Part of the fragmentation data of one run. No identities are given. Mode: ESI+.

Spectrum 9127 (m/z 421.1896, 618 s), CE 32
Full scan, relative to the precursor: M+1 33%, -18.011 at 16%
247.0662, 39 / 265.0734, 39
273.0792, 357 / 291.0906, 554
349.1808, 36 / 353.1396, 33
367.1865, 93 / 371.1528, 395
375.1750, 32 / 385.2050, 44
389.1635, 999 / 403.1853, 31
407.1760, 106

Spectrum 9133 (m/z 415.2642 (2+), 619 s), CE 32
72.6657, 165 / 81.0696, 463
99.0799, 297 / 114.8518, 159
123.0412, 359 / 137.0568, 256
297.1070, 507 / 302.8147, 209
320.0013, 197 / 351.4067, 196
377.1680, 330 / 395.1774, 213
397.2037, 999

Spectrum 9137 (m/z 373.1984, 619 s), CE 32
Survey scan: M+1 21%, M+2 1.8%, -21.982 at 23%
355.1867, 15 / 373.1985, 999

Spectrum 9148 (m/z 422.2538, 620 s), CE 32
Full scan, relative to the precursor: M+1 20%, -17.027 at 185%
99.0812, 18 / 107.0738, 20
150.0923, 16 / 182.0826, 39
196.0967, 77 / 217.0853, 11
273.0793, 54 / 274.0837, 109
291.0901, 109 / 292.0933, 172
322.1653, 51 / 350.1934, 13
354.1479, 13 / 368.1979, 31
372.1566, 51 / 376.2509, 37
390.1649, 131 / 392.2502, 27
404.2015, 34 / 404.2409, 38
408.1810, 27 / 422.2577, 999

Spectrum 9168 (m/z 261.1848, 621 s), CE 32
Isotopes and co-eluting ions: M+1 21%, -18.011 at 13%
81.0698, 64 / 91.0544, 99
93.0699, 57 / 95.0856, 64
105.0700, 169 / 107.0855, 49
117.0696, 44 / 119.0857, 150
131.0858, 91 / 133.1014, 200
145.1015, 157 / 147.1170, 119
157.1019, 41 / 159.1168, 91
183.1165, 50 / 201.1643, 49
205.1000, 81 / 219.1156, 79
225.1632, 76 / 233.1343, 41
243.1759, 94 / 261.1835, 999

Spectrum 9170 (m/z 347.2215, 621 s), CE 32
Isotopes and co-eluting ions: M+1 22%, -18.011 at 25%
81.0699, 275 / 93.0699, 213
95.0858, 223 / 105.0702, 206
129.0699, 191 / 131.0857, 315
143.0854, 212 / 145.1016, 285
157.1014, 217 / 159.1167, 215
169.1015, 191 / 171.1166, 287
173.0958, 219 / 185.0958, 204
187.1120, 195 / 195.1179, 212
213.1265, 307 / 231.1393, 217
279.1745, 397 / 297.1849, 999
315.1951, 903 / 329.2118, 674

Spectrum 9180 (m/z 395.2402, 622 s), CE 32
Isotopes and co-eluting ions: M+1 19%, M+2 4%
62.9819, 39 / 77.9690, 51
116.9924, 104 / 172.0479, 90
279.0978, 117 / 355.1895, 151
359.1643, 54 / 375.1771, 57
377.1590, 999

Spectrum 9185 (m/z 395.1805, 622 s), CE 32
77.9681, 52 / 116.9925, 76
171.0377, 40 / 172.0469, 104
279.0969, 91 / 355.1884, 151
359.1517, 45 / 377.1647, 999

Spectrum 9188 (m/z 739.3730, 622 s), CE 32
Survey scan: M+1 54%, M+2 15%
247.0638, 66 / 265.0745, 63
353.1425, 54 / 371.1529, 317
389.1635, 999 / 739.3736, 106

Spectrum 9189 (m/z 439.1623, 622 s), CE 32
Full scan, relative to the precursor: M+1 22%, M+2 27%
131.0009, 115 / 140.9841, 90
142.9994, 88 / 173.0114, 96
185.0109, 345 / 189.0071, 124
203.0230, 180 / 223.0248, 89
235.0648, 92 / 237.0399, 91
279.0496, 87 / 293.0716, 125
303.0891, 199 / 307.0812, 127
321.1003, 315 / 335.1161, 259
387.1124, 122 / 389.1244, 999
393.1493, 127 / 407.1368, 539
421.1534, 446 / 439.1589, 254

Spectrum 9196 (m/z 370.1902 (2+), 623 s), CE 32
81.0701, 65 / 107.0858, 90
143.0873, 67 / 171.0822, 75
185.0965, 70 / 195.1195, 66
201.1291, 76 / 213.1272, 211
247.0651, 59 / 279.1768, 99
297.1848, 400 / 298.1908, 63
315.1956, 317 / 316.1998, 59
329.1091, 70 / 333.2057, 86
334.1659, 152 / 334.6726, 60
353.1418, 324 / 372.1566, 234
389.1630, 999 / 390.1686, 134

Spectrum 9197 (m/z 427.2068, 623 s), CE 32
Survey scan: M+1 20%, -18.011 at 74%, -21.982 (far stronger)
289.0573, 63 / 341.1036, 72
355.1039, 30 / 359.1069, 184
377.1633, 309 / 395.1303, 999
409.1492, 443 / 413.1456, 90
427.2102, 818

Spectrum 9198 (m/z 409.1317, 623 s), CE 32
171.0095, 110 / 175.0072, 141
187.0059, 391 / 189.0240, 119
191.0004, 111 / 205.0182, 204
235.0461, 146 / 239.0390, 110
253.0520, 111 / 263.0810, 114
303.0694, 117 / 305.0847, 334
309.0791, 139 / 319.0905, 124
323.0956, 355 / 337.1136, 281
359.1160, 258 / 377.1806, 804
389.1077, 193 / 391.1190, 756
395.1475, 817 / 409.1325, 999

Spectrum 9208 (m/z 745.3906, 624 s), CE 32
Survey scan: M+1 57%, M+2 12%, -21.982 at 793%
377.1740, 136 / 395.1823, 999
689.3619, 59 / 709.3232, 31

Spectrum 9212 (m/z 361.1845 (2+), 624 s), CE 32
81.0702, 39 / 107.0859, 48
129.0705, 41 / 163.1124, 56
171.0809, 49 / 173.0970, 37
195.1174, 45 / 201.1272, 52
213.1270, 150 / 273.1500, 40
279.1747, 73 / 297.1849, 231
298.1874, 50 / 315.1949, 135
329.1052, 89 / 334.1682, 93
334.6729, 35 / 353.1431, 189
371.1529, 999 / 372.1563, 146
389.1630, 330 / 390.1658, 52

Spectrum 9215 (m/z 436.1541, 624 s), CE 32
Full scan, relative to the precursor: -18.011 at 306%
55.9347, 154 / 72.9373, 47
81.0698, 62 / 165.9710, 46
260.0516, 59 / 262.0323, 78
275.0349, 107 / 276.0456, 61
280.0421, 42 / 288.0445, 52
301.0507, 81 / 330.0948, 89
336.1751, 39 / 342.0932, 61
368.1132, 72 / 372.1537, 167
386.1200, 999 / 389.2872, 70
390.1668, 434 / 404.1357, 224
418.1337, 40 / 418.2586, 43

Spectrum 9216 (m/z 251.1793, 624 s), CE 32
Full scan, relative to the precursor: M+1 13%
81.0702, 83 / 105.0698, 87
129.0701, 91 / 131.0857, 98
141.0697, 125 / 143.0860, 117
155.0854, 189 / 157.1013, 159
167.0857, 345 / 169.1011, 302
171.1169, 144 / 181.1011, 507
183.1166, 301 / 195.1169, 999
196.1232, 87 / 197.1329, 124
207.1163, 94 / 209.1329, 787
210.1405, 95 / 222.1426, 137
223.1490, 354 / 233.1314, 140

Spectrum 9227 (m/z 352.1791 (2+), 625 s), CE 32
69.0699, 67 / 81.0702, 221
82.0732, 81 / 99.0806, 302
100.0841, 137 / 133.0654, 63
185.0969, 99 / 186.0996, 129
200.1154, 104 / 201.1281, 77
202.1315, 80 / 213.1277, 75
214.1318, 141 / 217.1225, 101
218.1254, 242 / 232.1441, 93
280.1781, 179 / 298.1885, 436
316.1995, 999 / 334.2103, 637
371.1525, 310 / 389.1628, 73

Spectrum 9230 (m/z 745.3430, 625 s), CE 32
377.1721, 86 / 395.1815, 999

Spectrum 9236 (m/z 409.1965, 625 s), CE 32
142.9805, 116 / 168.9975, 122
175.0076, 110 / 187.0067, 297
191.0020, 160 / 205.0179, 216
225.0226, 122 / 239.0382, 146
281.0510, 115 / 293.0464, 369
295.0698, 118 / 305.0854, 290
309.0772, 162 / 319.0945, 142
323.0952, 359 / 337.1125, 304
341.1012, 115 / 359.1150, 212
377.1813, 999 / 389.1071, 154
391.1172, 818 / 395.1631, 923

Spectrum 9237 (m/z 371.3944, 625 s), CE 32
56.9651, 243 / 81.0700, 126
165.0227, 89 / 179.0396, 109
183.0330, 117 / 197.0526, 131
263.0978, 115 / 277.0740, 103
327.1296, 178 / 329.1100, 212
347.1151, 92 / 353.1654, 999

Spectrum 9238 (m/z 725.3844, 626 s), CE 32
356.1813, 37 / 357.1719, 46
373.1983, 910 / 374.2015, 999
375.2032, 315 / 689.3644, 91

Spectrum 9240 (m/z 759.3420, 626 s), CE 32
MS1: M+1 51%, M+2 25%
62.0911, 126 / 179.8507, 136
293.0520, 392 / 305.0803, 270
310.0781, 139 / 314.3831, 130
323.0993, 249 / 389.1294, 183
391.1200, 999 / 392.1240, 424
407.1275, 238 / 408.1430, 163
409.1402, 889 / 410.1411, 457
562.7245, 150

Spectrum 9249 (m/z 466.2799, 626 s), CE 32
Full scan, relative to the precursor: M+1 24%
71.0856, 24 / 99.0805, 23
105.0700, 10 / 117.0697, 11
131.0856, 10 / 145.1008, 15
159.1165, 28 / 169.1013, 28
185.1324, 11 / 187.1116, 31
205.1216, 24 / 222.1491, 12
236.1662, 19 / 283.2056, 9
301.2156, 25 / 336.2540, 37
374.2684, 10 / 402.2920, 11
420.2762, 66 / 434.2939, 9
448.2784, 22 / 466.2834, 999

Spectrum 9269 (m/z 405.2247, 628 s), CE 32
55.9349, 16 / 70.9583, 15
72.9370, 41 / 81.0330, 16
178.9806, 21 / 180.9969, 25
192.9936, 23 / 199.0055, 17
237.0244, 19 / 263.0373, 50
275.1131, 44 / 281.0503, 37
289.0527, 211 / 303.1561, 73
307.0619, 154 / 335.1038, 46
355.1811, 26 / 369.1137, 125
373.1969, 318 / 387.1233, 418
391.1899, 28 / 405.2276, 999

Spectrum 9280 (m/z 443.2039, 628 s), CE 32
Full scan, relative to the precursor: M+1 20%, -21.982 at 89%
102.1139, 351 / 216.9111, 451
352.0241, 414 / 399.2135, 747
425.2108, 706 / 426.2250, 999

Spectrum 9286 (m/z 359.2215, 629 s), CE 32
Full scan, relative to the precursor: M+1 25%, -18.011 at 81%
81.0696, 82 / 85.0651, 84
93.0694, 100 / 105.0691, 74
117.0695, 85 / 119.0846, 81
121.0629, 70 / 131.0853, 110
135.0800, 75 / 143.0851, 79
145.1021, 79 / 159.0805, 87
171.1168, 84 / 173.0997, 70
183.1173, 74 / 185.0960, 65
185.1305, 69 / 213.1258, 105
305.1905, 85 / 323.2000, 245
341.2119, 477 / 359.2260, 999

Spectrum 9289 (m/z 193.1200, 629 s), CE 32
56.9424, 77 / 56.9651, 90
72.9372, 246 / 84.9598, 844
90.9479, 137 / 102.9476, 79
103.9395, 61 / 104.9635, 59
115.0066, 116 / 116.9627, 293
128.9557, 95 / 132.9577, 435
133.0174, 264 / 146.9681, 215
147.9665, 89 / 150.9693, 61
160.9527, 218 / 161.0120, 826
164.9798, 85 / 178.9642, 153
179.0229, 296 / 193.1210, 999

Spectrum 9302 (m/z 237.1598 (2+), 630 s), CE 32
59.2655, 62 / 73.0466, 98
81.0702, 123 / 84.9598, 46
85.0649, 51 / 87.0788, 45
91.0565, 50 / 107.0518, 71
114.1022, 100 / 179.1058, 86
195.1148, 66 / 204.9640, 53
207.0321, 58 / 207.0703, 197
222.9753, 105 / 223.0638, 999
223.1135, 41 / 225.0793, 63
228.1547, 287 / 228.6553, 92
244.2054, 109 / 255.0876, 60

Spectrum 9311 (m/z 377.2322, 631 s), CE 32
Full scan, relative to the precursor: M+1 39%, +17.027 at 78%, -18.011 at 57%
85.0651, 206 / 91.0545, 148
95.0850, 126 / 109.0647, 148
113.0599, 242 / 117.0684, 135
119.0865, 149 / 124.8629, 121
131.0861, 151 / 145.1019, 151
159.0813, 133 / 161.0960, 122
171.1154, 168 / 185.1330, 131
195.1186, 129 / 199.1137, 136
213.1277, 198 / 231.1370, 135
247.2321, 132 / 323.2016, 151
341.2125, 562 / 359.2221, 999

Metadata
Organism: Homo sapiens
Mass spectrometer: Thermo Q Exactive HF-X Orbitrap
Material: seminal plasma
Clinical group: normal semen quality
Birth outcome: Not-live birth
Sample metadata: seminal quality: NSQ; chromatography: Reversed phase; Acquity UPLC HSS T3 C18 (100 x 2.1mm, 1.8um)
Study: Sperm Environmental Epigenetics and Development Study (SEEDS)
